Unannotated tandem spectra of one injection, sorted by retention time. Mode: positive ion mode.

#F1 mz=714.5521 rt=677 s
173.1278	336
203.1029	398
276.2444	330
283.2552	348
307.2596	624
309.2654	389
323.2506	999
401.1946	366
417.2183	547
645.4452	419
646.5488	410
647.4723	431
711.5187	431
712.5511	687

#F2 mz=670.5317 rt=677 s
307.2574	97
309.2737	167
323.2578	476
324.2550	90
325.2005	119
343.2385	116
365.1336	254
385.1978	234
385.2360	188
387.2455	233
389.2364	89
667.4970	185
667.5499	160
670.5332	999

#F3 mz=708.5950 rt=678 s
177.1103	24
183.1686	27
227.1974	999
228.1997	118
271.2245	31
283.2593	30
311.2916	40
312.2955	20
327.2073	21
365.1344	551
366.1381	87
705.5226	20
706.5574	22
708.5850	276

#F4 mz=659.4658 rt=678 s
216.9193	55
227.1983	82
237.1077	52
249.1089	83
309.2764	999
310.2837	112
311.2949	244
345.2043	127
375.2182	55
403.2385	56
404.2575	49
656.5132	44
657.4655	203
659.4689	839

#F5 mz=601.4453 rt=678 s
149.1010	164
159.1152	135
261.1215	139
283.2601	180
315.1551	846
315.2009	185
317.1711	999
318.1778	254
319.1871	634
343.2189	464
365.1375	137
366.1275	126
599.4280	337
601.4438	222

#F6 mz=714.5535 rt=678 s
163.1048	76
227.1980	127
309.2742	86
323.2568	363
324.2670	62
369.3574	78
401.2400	98
429.2611	144
431.2672	89
455.3137	61
645.4390	108
711.5623	126
712.5302	100
714.5527	999

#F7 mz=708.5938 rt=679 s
133.0831	36
147.1132	21
227.1980	999
228.1988	142
228.2279	21
229.2018	26
297.2369	21
311.2845	29
312.2980	34
365.1340	676
366.1380	112
367.1394	31
705.5253	23
708.5869	257

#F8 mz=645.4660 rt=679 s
115.0705	154
117.0881	165
186.1198	113
309.2816	141
363.2650	132
369.2345	137
387.2436	395
389.2419	114
467.3048	158
505.3438	125
563.3677	116
642.4833	154
643.4819	814
645.4691	999

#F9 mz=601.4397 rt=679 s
315.1533	894
315.1895	315
317.1693	999
317.2170	116
318.1790	152
319.1862	518
320.1870	126
337.1019	147
343.2258	236
365.1306	324
443.3469	317
445.3604	138
599.4266	562
599.4611	500

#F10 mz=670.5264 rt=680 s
211.1273	117
284.2708	102
323.2558	408
324.2566	166
325.1952	91
326.2014	85
365.1343	309
389.2554	94
395.3579	84
667.4886	367
667.5627	156
668.5002	182
668.5493	225
670.5248	999

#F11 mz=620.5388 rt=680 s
215.1599	80
227.1986	999
255.2271	135
283.2610	228
284.2614	155
307.1846	323
308.1912	90
319.1870	82
337.1062	113
389.2530	69
395.3692	67
617.4680	69
618.4166	64
618.4752	64

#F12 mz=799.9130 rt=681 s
99.0766	445
117.0859	820
157.1172	523
175.1288	999
233.1727	804
291.2133	374
302.2103	455
496.3327	345
505.3340	499
679.4666	400
795.5374	415
796.6405	370
797.5934	378
797.6377	351

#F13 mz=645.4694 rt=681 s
157.1200	133
175.1265	113
233.1729	282
309.2789	249
331.2276	103
363.2591	169
365.1295	100
369.2259	110
387.2415	125
425.3090	135
505.3389	100
563.3823	121
643.4885	471
645.4721	999

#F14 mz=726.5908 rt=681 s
227.1950	60
262.2462	98
283.2519	71
284.2613	60
309.2711	56
337.1047	53
377.2296	57
387.2491	63
443.2672	52
445.2526	73
447.3562	54
723.5618	182
724.5780	125
726.5961	999

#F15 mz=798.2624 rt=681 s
115.0726	381
117.0860	883
157.1184	720
175.1294	717
215.1409	360
233.1712	999
291.2085	396
447.2984	482
563.3662	315
679.4618	346
737.5027	475
795.5854	387
795.6548	318
796.6405	357

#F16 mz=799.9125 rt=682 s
115.0714	259
117.0868	999
157.1189	526
175.1302	731
186.1214	352
215.1405	262
233.1736	807
426.3087	226
505.3329	310
737.5007	303
795.5543	230
796.6434	304
797.5631	364
797.6081	458

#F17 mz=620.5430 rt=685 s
109.0621	32
109.0944	48
133.1009	37
177.0880	31
227.1977	999
228.2029	240
229.1969	35
283.2611	94
291.1174	35
293.1647	41
307.1844	230
319.1887	138
617.4870	50
618.4783	105

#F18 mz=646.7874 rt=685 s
175.1286	145
186.1198	143
233.1721	259
291.2130	129
309.2758	176
337.1015	999
389.2448	140
409.2623	202
447.2888	241
505.3307	118
563.3718	113
621.4157	191
622.4159	119
644.4890	183

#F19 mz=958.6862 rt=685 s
99.0758	353
115.0697	383
117.0851	433
175.1305	914
215.1403	401
233.1721	875
291.2155	305
367.2614	266
389.2585	282
737.4985	436
955.6990	394
956.2012	478
956.7113	442
958.6806	999

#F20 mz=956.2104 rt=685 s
87.0410	410
117.0857	552
157.1197	470
159.1348	337
175.1295	853
233.1778	999
244.1629	506
291.2155	334
349.2504	384
360.2449	346
737.5172	362
953.6306	361
953.6877	340
956.2108	738

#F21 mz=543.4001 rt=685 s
109.0604	161
145.0976	86
161.0520	82
198.1544	69
201.0927	86
233.1063	73
235.1266	274
249.1075	269
259.1282	999
260.1308	136
261.1448	169
307.1444	79
337.1044	91
543.4012	841

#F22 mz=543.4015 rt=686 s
147.1136	53
169.0975	56
217.1100	72
235.1264	158
259.1253	999
260.1296	223
261.1421	158
285.1760	56
337.1158	78
472.3818	63
486.4098	66
522.4647	54
541.4300	76
543.4019	489

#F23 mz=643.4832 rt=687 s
115.0722	396
117.0872	897
175.1306	863
233.1719	617
291.2120	500
389.2473	999
425.3090	360
445.2721	430
447.2938	731
505.3321	818
563.3713	654
621.4168	504
641.4686	931
643.4736	980

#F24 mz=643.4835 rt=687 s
115.0723	390
117.0872	838
175.1284	999
186.1194	580
233.1721	703
291.2146	389
389.2495	659
409.2653	321
438.2907	403
447.2910	576
505.3337	502
563.3756	557
621.4084	558
641.4771	371

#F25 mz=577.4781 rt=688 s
125.0572	113
165.0859	89
183.0986	135
227.1978	999
228.1994	187
261.0989	98
265.1366	94
321.2405	133
337.1034	296
338.1049	116
365.1322	191
575.3796	95
575.4665	352
577.4764	782

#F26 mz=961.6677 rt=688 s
115.0694	221
117.0920	179
157.1162	349
175.1296	233
186.1214	178
215.1460	242
563.3745	189
564.3860	174
958.1906	366
958.6882	999
959.1874	444
959.6845	444
960.1511	229
961.6628	841

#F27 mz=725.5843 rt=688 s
207.1355	65
251.1530	70
284.2668	50
377.2288	59
397.3824	50
469.2969	66
599.4707	100
600.4623	53
709.5309	63
722.5917	125
723.4933	55
723.5744	302
723.7350	60
725.5913	999

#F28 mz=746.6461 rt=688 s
107.0831	78
309.2759	999
310.2797	428
311.2928	149
365.1288	72
438.2774	71
496.3265	145
662.4591	77
679.4711	64
737.4954	90
743.5537	203
744.5551	122
744.5904	117
744.8436	261

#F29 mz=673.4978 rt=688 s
283.2606	999
284.2668	90
307.2669	40
309.2718	37
323.2525	95
387.2434	50
388.2499	34
389.2316	131
648.0985	47
669.5125	31
670.5247	233
671.4825	112
671.5311	137
673.4963	195

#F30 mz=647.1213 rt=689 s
115.0719	108
117.0890	159
175.1311	282
186.1220	193
233.1712	190
244.1616	173
337.1045	999
371.2356	116
389.2487	292
447.2922	245
505.3365	213
563.3846	140
621.4168	230
645.4663	174

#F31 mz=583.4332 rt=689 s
129.0552	45
138.0541	47
213.1210	45
267.1527	78
271.1289	90
282.2729	53
283.2663	52
299.1599	576
300.1678	77
301.1728	110
323.2537	92
517.3597	58
581.4741	999
583.4325	152

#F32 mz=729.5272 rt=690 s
217.1129	150
282.2814	111
337.1019	109
401.2343	115
417.2228	290
443.2400	147
573.4467	161
725.5330	120
725.5781	334
726.5339	163
726.5955	257
727.5306	543
727.5989	119
729.5245	999

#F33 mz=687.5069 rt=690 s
121.0923	29
175.1472	31
233.0756	31
259.1618	40
260.2336	27
283.2614	39
375.2460	32
401.2286	999
402.2312	295
403.2385	111
506.3282	28
684.5708	68
685.4996	832
687.5157	199

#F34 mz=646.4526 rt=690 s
117.0868	902
157.1170	534
175.1296	659
215.1447	423
233.1724	993
291.2142	456
337.1048	729
389.2524	802
409.2641	396
447.2913	999
505.3332	751
563.3744	710
621.4197	714
643.4828	540

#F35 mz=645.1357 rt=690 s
115.0700	228
117.0865	381
157.1187	256
175.1303	999
186.1205	347
233.1720	465
291.2116	234
389.2497	545
438.2854	261
447.2893	820
505.3316	433
563.3777	459
621.4197	558
643.4789	690

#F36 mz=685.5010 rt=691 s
339.1063	29
361.2387	35
368.1501	22
373.2279	25
401.2283	999
402.2307	189
403.2388	84
429.2732	22
629.4836	22
681.5693	98
682.5645	281
683.4815	46
683.5576	124
685.4981	468

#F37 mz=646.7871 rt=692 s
117.0872	470
157.1195	212
175.1285	277
186.1207	327
233.1711	404
291.2141	217
331.2101	250
337.1018	999
389.2497	264
409.2635	180
447.2885	524
505.3348	335
563.3754	384
621.4165	353

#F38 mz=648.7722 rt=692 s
157.1185	29
175.1299	41
313.1935	36
337.1023	999
338.1074	115
380.2439	30
389.2493	64
409.7662	28
438.2856	58
447.2936	94
505.3308	39
563.3777	34
621.4173	37
648.7729	90

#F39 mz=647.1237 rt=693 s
117.0871	302
175.1295	223
186.1208	184
233.1723	208
273.1845	158
337.1023	999
389.2461	289
447.2917	235
467.3082	126
505.3311	239
563.3737	182
564.3817	138
621.4175	304
645.4747	135

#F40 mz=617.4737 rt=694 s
149.1292	62
227.1982	999
227.2532	56
228.2010	105
283.2627	61
307.1870	84
309.2766	304
310.2837	120
311.2923	54
319.1888	242
337.1076	40
614.4786	43
615.4626	113
617.4713	90

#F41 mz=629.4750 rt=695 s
283.2606	999
284.2658	70
307.2677	35
317.1713	953
318.1738	171
323.2552	67
343.2214	28
345.2068	40
346.2014	28
347.2220	25
625.4929	24
626.5037	227
627.5092	93
629.4716	288

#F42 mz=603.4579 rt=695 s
215.0658	53
217.1554	61
255.2328	52
261.1063	58
297.2766	54
317.1713	208
319.1858	999
320.1862	142
321.1898	108
365.1363	182
366.1192	59
447.2949	87
601.4683	124
603.4543	380

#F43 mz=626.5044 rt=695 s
133.0974	61
149.0943	70
151.0734	68
151.1145	110
153.0883	62
167.1052	93
195.0976	457
213.1114	61
277.1757	120
317.1701	999
318.1796	124
323.2524	77
345.1993	132
626.5066	460

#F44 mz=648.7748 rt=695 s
117.0868	56
233.1725	31
337.1026	999
338.1058	97
380.2461	44
389.2531	59
438.2853	32
447.2933	96
467.8043	37
505.3338	49
563.3792	57
621.4138	54
622.4254	35
648.7733	82

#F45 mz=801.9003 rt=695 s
117.0856	326
157.1191	504
175.1292	999
233.1719	552
273.1843	209
291.2156	187
389.2501	218
447.2923	286
505.3400	285
621.4128	176
737.4989	216
795.5365	232
798.5735	199
799.5753	400

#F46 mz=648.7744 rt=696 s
117.0881	62
233.1738	34
337.1024	999
338.1053	143
389.2503	75
409.2657	59
438.2859	34
447.2910	86
496.3281	30
505.3308	44
563.3776	56
564.3785	38
621.4191	69
648.7753	93

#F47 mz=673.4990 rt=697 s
283.2591	999
284.2644	144
310.2820	35
323.2488	35
361.1956	69
361.2341	37
387.2498	48
389.2293	113
390.2341	39
403.2550	43
511.4076	40
670.5282	108
671.4930	110
673.5048	227

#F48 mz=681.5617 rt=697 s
223.1257	19
283.2587	36
284.2637	39
285.2675	23
337.1024	535
338.1043	98
339.1064	21
361.2425	22
365.1332	999
366.1382	308
367.1395	42
401.2324	30
679.5490	83
681.5627	737

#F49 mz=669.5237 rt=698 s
221.1520	115
325.1986	273
337.1033	108
343.2200	99
365.1328	176
383.2109	226
385.2345	208
599.4570	230
600.4680	147
665.5548	123
666.5732	267
667.5034	174
667.5661	217
669.5210	999

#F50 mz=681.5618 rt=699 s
243.0976	19
283.2568	51
284.2637	49
285.2654	25
337.1027	503
338.1050	88
343.2210	21
361.2390	24
365.1340	999
366.1395	184
367.1403	62
401.2303	27
679.5425	38
681.5631	862

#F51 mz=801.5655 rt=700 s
115.0719	481
117.0860	901
157.1188	575
175.1297	999
186.1200	579
233.1717	977
291.2163	579
438.2840	416
467.8069	410
563.3747	409
737.4978	464
795.5386	452
799.5644	570
801.5742	743

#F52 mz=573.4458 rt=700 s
227.1983	999
228.1981	58
259.1261	93
261.1440	616
262.1566	59
283.2622	60
287.1571	68
289.1740	183
291.1890	71
319.2245	81
337.1010	121
365.1324	137
571.4427	108
573.4498	261

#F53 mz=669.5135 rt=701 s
93.0657	120
325.1892	119
365.1394	192
385.2316	825
386.2367	310
387.2472	260
599.4567	150
600.4633	128
648.4268	187
666.5697	366
667.0984	116
667.4768	172
667.5306	185
669.5217	999

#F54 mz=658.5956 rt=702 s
177.1088	37
309.1972	42
309.2750	999
310.2786	207
311.2928	290
345.2043	87
346.2065	40
375.2490	89
376.2507	40
387.2512	65
388.2484	38
399.2566	41
403.2436	41
405.2541	53

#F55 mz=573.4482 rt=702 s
131.0787	28
227.1983	999
228.2059	31
259.1298	38
261.1023	55
261.1460	208
283.2619	133
287.1591	83
290.1755	32
291.1906	75
319.2181	48
337.0991	91
571.4542	32
573.4509	112

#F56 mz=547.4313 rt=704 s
91.0443	55
93.1122	71
96.0767	72
139.0703	73
166.0715	95
177.0913	60
233.0819	87
263.1613	999
283.2708	50
337.1037	213
544.4018	74
545.3514	55
545.4175	57
545.4446	60

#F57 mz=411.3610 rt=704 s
95.0784	86
107.0824	167
111.1212	98
119.0955	88
135.1179	162
143.0836	78
149.0918	148
155.0819	77
159.1132	87
173.0854	78
175.1092	174
257.0382	107
323.2655	88
411.3647	999

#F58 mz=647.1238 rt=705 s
117.0873	191
175.1308	133
186.1199	139
233.1694	162
283.2624	147
337.1045	999
389.2516	148
447.2923	222
448.2957	87
505.3341	119
563.3740	74
621.4212	130
644.5019	77
645.4498	118

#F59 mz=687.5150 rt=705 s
217.1525	38
283.2618	82
297.2786	96
347.2159	38
401.2267	999
402.2329	351
403.2422	130
404.2478	61
445.2838	31
619.4686	60
621.4973	39
684.5663	46
685.4998	775
687.5098	270

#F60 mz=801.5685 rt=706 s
117.0890	544
157.1155	281
175.1307	999
215.1438	385
233.1762	666
234.1751	268
291.2107	260
447.2910	300
467.3058	266
679.4574	281
737.5087	268
795.5479	416
799.5716	436
801.5673	548

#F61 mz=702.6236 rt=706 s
226.9489	51
271.2617	47
309.2781	999
310.2804	251
311.2917	224
312.2995	96
361.2055	52
365.1334	184
401.2233	170
402.2253	52
645.3674	79
645.4460	42
699.5247	101
700.5428	130

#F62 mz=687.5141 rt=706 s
216.9221	22
231.1368	25
243.1350	23
283.2620	53
297.2753	48
343.2258	26
401.2292	999
402.2321	271
403.2405	205
404.2486	54
684.4929	24
684.5363	51
685.5055	635
687.5114	225

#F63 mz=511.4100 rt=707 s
117.0322	39
133.0972	44
138.0886	30
164.1086	42
219.1294	37
227.1376	999
228.1398	105
239.1986	33
246.1516	29
256.2605	41
307.2714	32
366.1337	34
507.4413	30
511.4067	306

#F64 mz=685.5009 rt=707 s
399.2117	59
401.2300	999
402.2318	188
403.2404	231
404.2497	58
443.3474	53
485.3615	33
664.6161	73
665.6072	42
681.5588	128
682.5650	262
683.4742	51
683.5574	177
685.4985	533

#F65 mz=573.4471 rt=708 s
95.0819	163
193.1198	101
227.1979	987
233.1097	999
255.2327	100
261.1448	330
263.1588	167
283.2634	507
284.2554	84
291.1896	851
292.1941	250
337.1001	223
365.1277	177
573.4421	443

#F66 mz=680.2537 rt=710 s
151.1059	17
153.0894	17
283.2593	78
284.2645	28
337.1031	340
338.1072	114
339.1068	28
365.1332	999
366.1358	237
367.1392	21
664.6213	15
677.4970	24
677.5716	18
678.5009	17

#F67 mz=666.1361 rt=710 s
117.0840	111
175.1286	155
186.1268	109
233.1707	217
325.1950	109
347.2509	94
385.2378	124
445.2811	115
447.2916	166
505.3398	119
563.3699	161
621.4193	95
663.5542	999
664.5554	483

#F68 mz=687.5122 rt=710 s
283.2312	103
283.2686	281
297.2791	166
303.1805	126
401.2270	700
402.2403	137
403.2411	999
404.2439	246
429.2337	104
445.3671	113
684.4873	114
684.5304	112
685.5046	675
687.5071	835

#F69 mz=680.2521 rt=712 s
227.1983	19
262.2484	22
283.2585	79
284.2609	16
337.1017	377
338.1065	63
339.1083	30
365.1336	999
366.1382	214
367.1365	17
677.4965	23
677.5622	20
678.4962	25
678.5568	18

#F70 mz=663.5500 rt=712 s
117.0868	161
175.1312	219
215.1427	79
233.1718	201
311.2932	280
312.2903	91
389.2559	103
445.2862	80
447.2904	202
505.3322	111
563.3701	100
621.4232	105
661.5204	111
663.5488	999

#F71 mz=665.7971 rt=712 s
117.0877	387
157.1187	130
175.1300	112
195.0996	112
215.1435	109
233.1675	112
291.2095	107
365.1399	98
389.2500	133
447.2885	184
467.3082	109
505.3247	179
563.3757	133
663.5532	999

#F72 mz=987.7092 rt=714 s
117.0856	155
157.1180	461
175.1279	390
215.1407	361
233.1746	377
264.1794	155
290.7209	173
291.2167	173
349.2517	230
505.3281	155
984.7339	309
985.2477	169
985.7309	485
987.7172	999

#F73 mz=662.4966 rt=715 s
117.0838	458
157.1187	528
175.1298	790
233.1724	833
309.2747	564
310.2800	531
311.2949	737
447.2922	767
505.3297	999
563.3733	455
621.4125	473
622.4178	319
659.5121	502
660.4851	330

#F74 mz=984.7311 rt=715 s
117.0861	698
157.1168	440
159.1373	294
175.1280	995
215.1419	318
233.1697	567
244.1605	470
291.2150	477
389.2527	589
407.2957	301
622.4329	293
790.5755	266
981.7184	416
984.7386	999

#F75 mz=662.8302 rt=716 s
117.0848	528
157.1169	573
175.1291	999
233.1744	850
267.1569	480
291.2122	411
309.2742	389
311.2920	586
363.2529	599
389.2482	452
447.2924	716
505.3342	423
563.3733	516
621.4155	571

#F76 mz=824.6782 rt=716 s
141.1218	64
167.0639	60
195.0925	56
227.1351	72
255.2279	999
283.2588	71
338.1105	72
413.2812	62
541.3177	66
803.2090	98
821.6100	91
822.6788	60
822.8724	70
824.6783	203

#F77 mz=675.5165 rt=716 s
277.1359	46
281.1325	38
283.2599	519
284.2650	72
309.2813	53
325.2730	56
337.1016	502
365.1351	999
389.2227	47
389.2463	45
417.2561	44
672.4780	39
673.4962	226
675.5165	176

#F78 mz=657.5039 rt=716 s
117.0884	73
196.1469	53
233.1688	108
285.1820	58
309.2753	999
310.2806	174
311.2889	80
317.2132	55
447.2883	76
498.3531	73
621.4208	53
655.4645	94
655.5211	245
657.5063	512

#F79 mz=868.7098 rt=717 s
115.0714	83
183.0963	77
191.1021	97
255.2278	999
256.2321	184
283.2542	75
365.1283	82
389.3200	80
581.4162	121
584.4371	99
865.6882	98
866.6029	82
866.6815	298
868.7076	378

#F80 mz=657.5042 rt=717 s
175.1316	68
309.2774	999
310.2797	128
311.2919	109
312.3027	72
317.2063	41
339.1150	58
339.1935	51
347.2164	42
371.2549	134
373.2280	105
389.2475	55
655.5319	148
657.5056	214

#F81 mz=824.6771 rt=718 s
177.1129	130
177.1611	122
205.1170	87
255.2291	999
256.2363	127
283.2601	186
284.2545	106
298.2830	109
315.1680	87
753.6032	91
821.5971	88
821.6434	116
822.6244	110
824.6795	237

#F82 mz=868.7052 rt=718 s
151.1066	84
175.1353	73
201.1649	98
233.1708	73
255.2280	999
256.2376	178
289.2083	75
309.2909	87
337.0960	114
380.1671	78
732.6341	100
865.6613	232
866.6858	287
868.7072	415

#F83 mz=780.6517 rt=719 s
183.1009	114
255.2299	999
255.2792	111
256.2286	124
277.2143	103
283.2580	350
297.2786	229
311.2940	103
333.2989	102
497.3192	91
501.2875	86
777.5923	205
778.6721	84
780.6526	123

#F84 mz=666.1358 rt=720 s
117.0863	521
175.1296	724
186.1210	287
233.1729	627
244.1651	264
291.2153	340
365.1309	271
389.2516	435
447.2885	542
505.3353	512
563.3772	370
621.4169	575
663.5527	999
664.5582	648

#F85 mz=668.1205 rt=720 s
115.0685	276
117.0871	351
175.1306	502
186.1195	272
233.1718	528
365.1357	415
389.2455	476
438.2862	309
447.2894	656
505.3329	511
664.5566	307
665.5617	538
666.5729	280
668.1238	999

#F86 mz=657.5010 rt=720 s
117.0895	72
233.1674	83
285.1756	77
309.2783	999
310.2740	143
311.2932	221
345.2043	79
347.2127	130
371.2518	137
373.2298	137
374.2374	102
389.2504	85
654.5195	98
655.5295	200

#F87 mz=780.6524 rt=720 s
91.0514	48
145.1006	45
255.2296	999
256.2343	144
283.2589	242
297.2739	165
311.1984	47
319.2176	49
345.2056	58
443.3526	66
645.5120	45
777.5604	65
778.5792	77
778.6392	63

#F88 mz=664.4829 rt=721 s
117.0857	797
157.1196	632
175.1300	999
186.1190	419
233.1722	586
244.1633	338
291.2144	411
389.2490	420
409.2625	339
438.2850	403
447.2935	728
505.3329	584
563.3771	559
621.4185	589

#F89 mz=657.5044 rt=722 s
157.1171	92
175.1314	116
177.1118	154
186.1173	144
233.1740	101
267.1749	108
309.2741	999
310.2777	288
311.2898	196
371.2578	97
447.2899	110
505.3402	119
655.5143	350
657.5129	589

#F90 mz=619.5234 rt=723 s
147.1091	56
211.0932	52
227.1966	86
275.1571	124
305.1698	106
309.2780	98
311.2968	103
312.2978	54
319.1841	120
333.2011	960
334.2064	327
337.0984	64
617.4751	288
619.5278	999

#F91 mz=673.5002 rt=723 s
183.0988	156
235.1302	120
263.1245	387
281.1355	466
283.2603	999
307.2581	246
347.2133	150
365.1309	119
386.2322	209
387.2413	195
563.3922	127
670.5197	166
671.4793	256
673.4946	814

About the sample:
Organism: Homo sapiens
MS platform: maXis
Study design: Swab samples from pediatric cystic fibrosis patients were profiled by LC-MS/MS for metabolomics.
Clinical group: pediatric cystic fibrosis
Method: maXis LC-MS/MS
Data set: Pediatric CF samples
